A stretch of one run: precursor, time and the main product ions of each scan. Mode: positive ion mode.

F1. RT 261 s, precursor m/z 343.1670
#peak_mz,Intensity
91.0568,21
93.0736,43
95.0539,34
99.0856,27
105.0366,999
105.0740,24
106.0393,50
107.0886,24
109.0669,26
121.0714,25
123.0854,46
123.1242,21
125.0997,38
131.0911,87
133.1066,29
135.0845,43
149.1003,105
155.1164,24
163.0810,805
163.1183,25
164.0853,96
165.0923,23
165.1313,41
169.1183,27
175.1181,30
189.1364,25
193.1642,28
213.1086,45
240.1018,36
241.1070,99
255.1027,25
255.1210,58
259.0899,21
271.1836,24
283.1169,45
293.2242,21

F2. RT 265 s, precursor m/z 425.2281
#peak_mz,Intensity
93.0737,94
97.0668,64
97.1030,110
105.0369,90
121.0690,93
121.1061,72
123.0497,61
125.0992,64
131.0051,65
135.0864,55
137.1030,81
143.0752,60
149.0158,54
149.0676,56
152.9971,195
153.0961,73
159.1223,75
162.9852,72
180.9971,188
205.1291,81
207.1460,57
209.0844,124
213.1732,62
215.0273,55
227.1350,136
245.1541,53
370.2839,82
423.2145,144
423.2459,184
425.2284,999

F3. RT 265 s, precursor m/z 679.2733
#peak_mz,Intensity
89.0626,36
133.0901,21
145.0550,195
189.0824,20
337.1153,490
338.1161,123
365.1486,999
365.2057,29
366.1530,209
367.1477,21
367.2216,24
443.1745,27
677.4155,38

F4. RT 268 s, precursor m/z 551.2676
#peak_mz,Intensity
89.0647,26
133.0909,60
145.0532,41
153.0953,21
156.0881,49
163.0822,32
168.0852,31
170.0658,37
177.1183,27
183.0966,146
184.0813,999
185.0853,170
196.0828,20
211.0911,21
233.0845,50
234.0897,23
259.0975,22
261.1188,69
263.0523,29
315.1815,28
325.1708,34
337.1156,119
338.1198,179
339.1227,52
342.1831,30
351.1378,29
353.1627,29
375.1526,21
392.1730,226
393.1778,29
435.2217,21
453.3127,37
549.3257,80
551.2704,89

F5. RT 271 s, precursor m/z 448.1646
#peak_mz,Intensity
105.0365,80
125.0993,45
136.0799,36
149.0645,66
156.0791,26
163.0810,198
163.1199,28
164.0818,26
169.0805,125
179.0076,33
195.0612,392
196.0646,45
211.0946,87
212.0949,30
213.0725,590
214.0743,90
215.0296,41
221.0792,97
239.0898,121
239.1358,32
245.1455,27
255.0849,32
257.0464,31
257.1005,812
258.1038,123
261.1161,33
267.0860,134
285.0961,999
286.0999,170
287.1002,27
335.1950,29
384.1469,56
402.1573,145
403.1625,52
430.1521,62
448.1657,152

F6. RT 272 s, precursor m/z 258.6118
#peak_mz,Intensity
77.0417,31
95.0518,44
105.0366,999
106.0401,96
133.0215,24
151.0323,23
160.9966,101
163.0805,386
164.0842,55
179.0077,198
191.0648,25
197.0187,363
198.0206,27
211.0347,38
215.0296,500
216.0337,43
229.0456,38
233.0400,36

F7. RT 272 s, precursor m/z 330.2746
#peak_mz,Intensity
105.0365,286
149.0645,999
149.0999,21
150.0679,58
158.1581,111
243.0667,22

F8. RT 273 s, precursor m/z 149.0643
#peak_mz,Intensity
77.0410,223
78.0451,41
95.0518,305
96.0554,32
105.0375,999
106.0393,84
149.0649,165

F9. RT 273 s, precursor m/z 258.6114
#peak_mz,Intensity
77.0414,28
95.0528,52
105.0366,999
106.0399,90
131.0040,24
133.0203,27
160.9957,98
163.0805,372
164.0850,52
179.0072,188
197.0181,371
198.0219,29
211.0335,31
215.0294,539
216.0337,41
229.0449,28
233.0416,30

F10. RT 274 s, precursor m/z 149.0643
#peak_mz,Intensity
77.0409,217
78.0439,25
95.0512,318
96.0569,42
105.0379,999
106.0415,91
149.0653,157

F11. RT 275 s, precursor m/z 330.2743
#peak_mz,Intensity
105.0361,320
109.1056,35
149.0644,999
150.0672,84
152.1107,29
170.1228,55
209.0666,220
299.1500,28

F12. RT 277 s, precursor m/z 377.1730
#peak_mz,Intensity
105.0366,197
145.0740,80
154.0794,33
157.0559,23
160.9958,93
163.0802,26
173.0532,37
179.0071,206
191.0646,108
197.0181,388
197.0893,205
198.0214,31
206.0948,129
207.0605,21
209.0748,109
215.0293,618
216.0326,53
233.0396,36
237.0529,29
249.1085,20
255.0618,44
258.1095,999
259.1114,47
260.1076,20
277.0843,83
289.1416,22
295.0942,473
296.0977,70
313.1051,252
314.1093,39
319.0578,23

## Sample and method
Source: Homo sapiens
Mass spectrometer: maXis
Preparation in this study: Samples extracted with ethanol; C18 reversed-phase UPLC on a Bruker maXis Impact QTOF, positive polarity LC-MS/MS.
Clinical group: healthy late preterm infant
Material: feces
Method: C18 RP-UPLC maXis Impact positive mode
